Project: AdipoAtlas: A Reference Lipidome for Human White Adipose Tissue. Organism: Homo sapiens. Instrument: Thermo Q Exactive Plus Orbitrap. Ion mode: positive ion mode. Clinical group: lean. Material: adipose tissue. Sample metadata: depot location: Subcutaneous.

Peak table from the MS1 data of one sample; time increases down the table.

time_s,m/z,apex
1387,158.027,2.3e7
1387,146.980,4.4e6
1387,214.095,2.0e6
1388,198.185,1.4e7
1389,226.951,2.8e6
1390,198.185,1.3e7
1392,102.978,2.3e6
1392,216.085,1.3e7
1392,125.986,1.6e6
1393,948.749,3.6e6
1393,214.084,2.1e6
1394,103.132,8.4e6
1394,159.011,2.0e6
1394,926.817,6.1e7
1394,928.823,1.4e7
1394,931.772,1.2e7
1394,947.746,5.7e6
1394,102.978,2.8e6
1394,103.090,1.8e6
1395,149.023,2.6e6
1395,824.770,2.5e6
1396,927.820,3.9e7
1396,929.826,3.2e6
1396,914.817,8.6e6
1396,933.778,2.5e6
1397,924.801,2.5e6
1398,216.085,1.3e7
1399,141.000,7.2e6
1399,950.817,4.8e6
1400,952.832,2.7e7
1400,851.789,7.4e6
1400,158.027,2.3e7
1401,957.788,5.8e6
1401,973.762,3.3e6
1402,216.085,1.4e7
1402,146.980,4.2e6
1402,214.095,1.8e6
1403,141.000,7.7e6
1405,548.504,1.6e6
1406,198.185,1.4e7
1406,144.982,1.0e7
1406,214.084,2.3e6
1407,158.027,2.5e7
1409,149.023,3.0e6
1410,216.085,1.3e7
1410,177.055,1.8e6
1410,226.951,3.0e6
1411,158.027,2.4e7
1411,141.000,7.3e6
1411,103.956,2.8e6
1411,214.084,2.1e6
1411,236.072,1.9e6
1411,118.087,1.9e6
1412,145.017,1.9e6
1412,199.189,1.9e6
1413,158.027,2.2e7
1414,100.076,4.3e6
1414,829.725,4.4e6
1414,832.735,2.0e6
1415,845.699,1.9e6
1415,872.718,3.4e6
1416,214.095,1.8e6
1417,871.714,5.4e6
1418,827.780,3.4e7
1419,824.770,8.7e7
1419,855.740,1.5e7
1420,216.085,9.5e6
1420,551.503,3.6e6
1423,853.795,2.1e7
1424,881.756,2.1e7
1424,878.851,1.7e6
1425,100.311,4.2e6
1425,898.733,4.1e6
1425,859.775,2.1e6
1425,876.871,1.9e6
1425,219.449,2.0e6
1426,100.422,3.6e6
1426,577.519,1.0e7
1426,897.730,5.0e6
1426,877.747,1.8e6
1427,219.198,3.5e6
1427,882.759,1.3e7
1427,877.842,2.9e6
1428,219.449,1.9e6
1429,881.815,1.7e6
1429,158.027,1.2e7
1429,876.756,7.5e6
1430,603.534,6.7e6
1431,903.866,2.5e6
1431,901.804,2.2e6
1431,158.027,1.3e7
1432,100.535,7.1e6
1432,604.538,3.3e6
1432,100.534,2.6e6
1433,100.311,3.7e7
1433,100.311,1.5e7
1433,908.836,5.0e6
1433,225.701,2.0e6
1435,100.423,2.3e7
1435,100.422,9.4e6
1435,876.846,4.6e6
1435,100.312,3.7e7
1435,102.128,2.5e7
1435,902.757,1.6e6
1436,100.645,2.8e6
1436,100.535,6.6e6
1437,158.027,1.6e7
1437,876.744,1.9e6
1438,216.085,9.7e6
1439,926.816,1.0e7
1439,911.784,1.9e6
1439,877.849,2.7e6
1441,141.000,5.4e6
1441,100.312,2.6e7
1441,215.089,2.0e6
1442,100.423,1.5e7
1443,102.128,5.7e7
1443,910.781,3.5e6
1445,100.423,1.4e7
1445,141.000,5.6e6
1445,954.839,1.9e6
1445,214.084,1.9e6
1445,978.847,1.7e6
1446,215.089,2.2e6
1447,100.312,2.2e7
1447,952.832,8.2e6
1448,216.085,1.1e7
1449,882.790,2.3e6
1449,144.982,5.7e6
1451,102.128,7.8e7
1451,216.085,1.0e7
1451,909.809,2.2e6
1451,100.311,1.9e7
1452,214.095,1.7e6
1452,102.128,8.1e7
1453,198.185,9.6e6
1453,908.805,2.9e6
1453,216.085,1.1e7
1453,214.085,1.8e6
1454,103.202,4.1e6
1455,141.000,6.4e6
1456,216.085,1.1e7
1456,214.084,1.9e6
1457,158.027,2.1e7
1457,933.787,5.1e6
1457,838.785,4.4e6
1458,103.202,5.1e6
1458,103.314,3.4e6
1458,102.128,8.5e7
1459,141.000,6.1e6
1460,215.089,1.8e6
1461,100.423,1.3e7
1461,216.085,1.1e7
1461,862.785,3.6e6
1462,102.128,9.1e7
1462,158.027,2.0e7
1462,198.185,1.0e7
1462,100.076,3.6e6
1462,902.863,2.3e6
1462,214.095,1.7e6
1462,100.312,2.0e7
1462,865.804,1.5e7
1462,100.535,4.1e6
1463,874.786,4.3e6
1463,900.800,1.9e6
1463,215.089,1.9e6
1464,907.772,2.0e7
1464,100.423,1.3e7
1464,141.000,6.9e6
1464,100.535,4.0e6
1464,863.789,2.2e6
1465,864.801,2.5e7
1465,100.312,2.0e7
1465,888.801,2.0e6
1466,102.128,9.5e7
1467,215.089,2.2e6
1467,902.863,2.0e6
1467,893.827,1.6e6
1468,216.085,1.1e7
1468,141.000,6.7e6
1468,890.817,3.4e7
1468,923.746,7.9e6
1469,103.956,2.3e6
1469,214.084,2.1e6
1471,159.011,2.2e6
1471,149.023,2.4e6
1472,158.027,2.0e7
1472,100.076,4.4e6
1472,832.775,2.9e6
1474,141.000,6.8e6
1474,858.790,6.6e6
1475,158.027,2.2e7
1475,216.085,1.2e7
1475,214.085,1.9e6
1477,158.027,2.2e7
1477,100.312,6.0e6
1478,125.986,1.8e6
1478,118.087,1.6e6
1480,141.000,7.3e6
1480,214.095,1.9e6
1480,100.076,4.0e6
1482,146.980,4.5e6
1482,145.017,1.9e6
1482,177.055,1.6e6
1483,103.956,2.6e6
1484,214.084,2.2e6
1485,141.000,7.2e6
1487,100.076,3.9e6
1487,177.055,1.7e6
1488,158.027,2.5e7
1488,216.085,1.4e7
1488,215.089,2.2e6
1489,141.000,7.5e6
1489,103.956,2.8e6
1489,950.765,1.6e6
1490,198.185,1.3e7
1491,144.982,1.1e7
1491,838.785,3.7e6
1492,885.730,2.1e6
1493,834.791,2.2e6
1493,949.762,2.3e6
1493,839.789,2.1e6
1494,864.801,2.8e7
1494,954.848,5.4e6
1494,869.756,5.0e6
1495,884.806,1.7e6
1496,216.085,1.2e7
1496,955.851,3.7e6
1496,214.085,2.2e6
1496,158.027,2.2e7
1496,144.982,9.7e6
1497,890.817,5.2e7
1497,916.832,1.5e7
1497,100.076,4.0e6
1498,896.775,5.8e6
1498,918.838,3.2e6
1498,159.011,2.0e6
1499,917.836,9.9e6
1499,895.772,9.5e6
1499,214.084,2.1e6
1499,910.822,2.1e6
1499,897.779,2.0e6
1500,158.027,2.3e7
1500,912.749,3.0e6
1501,141.000,7.5e6
1501,103.956,2.7e6
1501,922.791,2.1e6
1502,100.076,4.0e6
1503,146.980,5.0e6
1503,214.085,1.8e6
1503,911.746,5.2e6
1503,921.788,3.7e6
1504,144.982,1.0e7
1504,216.096,1.7e6
1504,145.017,1.8e6
1505,149.023,2.8e6
1505,214.095,2.0e6
1507,149.023,2.8e6
1507,214.084,2.6e6
1507,199.189,1.9e6
1508,212.074,2.1e6
1508,217.089,1.7e6
1508,177.055,1.9e6
1509,158.027,2.6e7
1509,214.085,2.5e6
1509,215.089,2.3e6
1513,214.095,2.1e6
1513,118.087,2.0e6
1517,149.023,3.0e6
1518,214.085,2.4e6
1519,149.023,2.8e6
1519,159.011,2.0e6
1520,145.017,1.9e6
1520,100.076,4.1e6
1521,158.027,2.4e7
1521,216.085,1.4e7
1522,125.986,1.8e6
1523,144.982,1.2e7
1523,214.085,2.0e6
1524,164.013,1.6e6
1525,149.023,3.2e6
1525,937.762,2.0e6
1527,158.027,2.6e7
1529,216.085,1.4e7
1530,144.982,1.2e7
1530,141.000,7.6e6
1530,146.980,5.7e6
1530,103.956,3.6e6
1531,214.085,1.9e6
1532,158.027,2.3e7
1533,214.084,2.5e6
1534,159.011,2.1e6
1534,145.017,2.0e6
1535,146.980,5.6e6
1536,141.000,7.3e6
1536,214.095,1.8e6
1537,954.848,5.3e6
1537,960.807,2.6e6
1537,975.777,3.1e6
1537,214.085,2.3e6
1538,216.085,1.5e7
1538,141.000,7.5e6
1538,214.085,2.6e6
1538,959.803,3.6e6
1540,158.027,2.5e7
1542,158.027,2.3e7
1542,125.986,1.7e6
1544,141.000,7.2e6
1544,214.095,2.0e6
1545,236.072,2.9e6
1547,198.185,1.4e7
1547,159.030,1.7e6
1548,103.956,3.4e6
1548,146.980,6.0e6
1548,149.023,3.1e6
1548,125.986,1.9e6
1550,164.013,1.6e6
1550,144.982,1.3e7
1551,216.085,1.3e7
1551,149.023,2.8e6
1551,406.329,2.1e6
1551,118.087,2.1e6
1553,214.084,2.4e6
1553,226.951,3.5e6
1554,158.027,2.3e7
1554,288.922,1.7e6
1555,144.982,1.3e7
1555,103.956,3.1e6
1555,100.076,3.7e6
1555,199.189,2.0e6
1556,212.074,1.9e6
1557,118.087,1.9e6
1557,149.023,2.7e6
1559,214.095,2.0e6
1559,214.085,2.0e6
1561,144.982,9.0e6
1561,158.027,2.3e7
1561,100.076,4.1e6
1563,857.757,2.1e6
1563,214.095,1.9e6
1564,951.778,2.2e6
1564,100.759,1.6e6
1565,100.536,9.2e6
1565,100.535,3.7e6
1565,103.537,2.8e6
1566,215.089,2.1e6
1566,100.535,4.3e6
1567,852.801,4.4e7
1567,899.746,3.9e6
1568,144.982,8.7e6
1568,103.426,6.6e6
1568,103.425,2.5e6
1568,158.027,2.0e7
1569,883.772,1.0e7
1569,900.750,2.5e6
1569,103.538,4.3e6
1570,144.982,7.8e6
1571,102.128,8.4e7
1571,100.758,3.3e6
1571,577.519,2.0e6
1571,932.854,3.1e7
1571,103.426,6.6e6
1572,100.535,1.8e7
1572,904.878,2.0e6
1574,904.876,2.5e6
1574,103.425,2.2e6
1575,605.550,3.6e6
1575,100.647,1.5e7
1575,100.646,6.4e6
1575,100.759,5.0e6
1575,905.789,2.0e6
1576,905.883,1.7e6
1576,141.000,6.4e6
1577,100.647,1.6e7
1577,144.982,7.4e6
1577,214.084,1.8e6
1577,100.536,2.5e7
1578,100.759,5.1e6
1579,908.845,5.1e6
1579,102.128,8.0e7
1579,100.536,2.5e7
1579,100.646,6.4e6
1579,100.076,3.9e6
1579,904.879,3.0e6
1581,102.128,8.8e7
1581,909.788,1.8e7
1581,100.647,1.4e7
1582,141.000,6.4e6
1582,911.794,4.0e6
1582,215.089,2.3e6
1582,214.085,2.0e6
1583,910.791,1.2e7
1583,198.185,1.1e7
1584,214.085,1.7e6
1585,214.085,1.7e6
1585,146.980,4.2e6
1586,215.089,2.1e6
1586,141.000,6.4e6
1588,926.765,4.5e6
1589,100.076,3.7e6
